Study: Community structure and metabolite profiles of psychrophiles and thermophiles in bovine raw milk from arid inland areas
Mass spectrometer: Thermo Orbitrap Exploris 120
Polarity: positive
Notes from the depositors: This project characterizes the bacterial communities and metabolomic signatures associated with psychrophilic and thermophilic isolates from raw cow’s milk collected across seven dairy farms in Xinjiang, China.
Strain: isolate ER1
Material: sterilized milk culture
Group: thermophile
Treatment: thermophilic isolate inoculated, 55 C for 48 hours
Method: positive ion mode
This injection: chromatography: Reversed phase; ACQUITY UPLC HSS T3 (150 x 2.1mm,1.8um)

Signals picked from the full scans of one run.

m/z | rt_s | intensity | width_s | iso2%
145.9854 | 394 | 1.7e5 | 2 | -
614.1813 | 394 | 1.4e5 | 5 | -
425.2146 | 394 | 1.4e5 | 2 | -
297.2422 | 394 | 1.3e5 | 3 | -
223.0636 | 394 | 1.2e5 | 3 | -
438.3792 | 394 | 9.4e4 | 2 | -
316.2846 | 395 | 2.9e5 | 2 | -
230.1400 | 395 | 1.8e5 | 4 | -
556.4415 | 395 | 1.3e5 | 3 | -
279.2320 | 395 | 1.2e5 | 2 | -
239.1489 | 395 | 8.2e4 | 2 | -
262.1801 | 395 | 1.4e5 | 1 | -
299.2583 | 395 | 1.3e5 | 3 | -
269.2475 | 395 | 1.8e5 | 8 | -
957.6267 | 395 | 1.8e5 | 3 | -
469.3136 | 395 | 1.6e5 | 7 | -
125.0709 | 395 | 1.4e5 | 3 | -
667.1761 | 395 | 1.3e5 | 5 | -
225.1849 | 395 | 1.2e5 | 3 | -
207.0177 | 395 | 1.0e5 | 2 | -
583.4423 | 395 | 1.7e5 | 6 | -
158.1539 | 396 | 1.7e5 | 4 | -
371.1011 | 396 | 1.4e5 | 3 | -
118.5276 | 396 | 1.1e5 | 1 | -
279.2845 | 396 | 8.8e4 | 3 | -
409.3829 | 396 | 2.0e5 | 9 | -
195.1016 | 396 | 1.8e5 | 3 | -
400.7184 | 396 | 1.8e5 | 6 | -
195.1226 | 396 | 1.8e5 | 19 | -
193.1586 | 396 | 1.4e5 | 3 | -
521.1387 | 396 | 1.4e5 | 2 | -
676.4956 | 396 | 1.1e5 | 2 | -
687.2009 | 397 | 1.7e5 | 5 | -
443.3347 | 397 | 1.7e5 | 2 | -
852.2065 | 397 | 1.4e5 | 2 | -
277.1799 | 397 | 4.0e5 | 2 | -
101.0625 | 397 | 2.7e5 | 2 | -
131.9742 | 397 | 1.7e5 | 3 | -
221.1536 | 397 | 5.3e5 | 3 | -
351.1778 | 397 | 3.0e5 | 3 | -
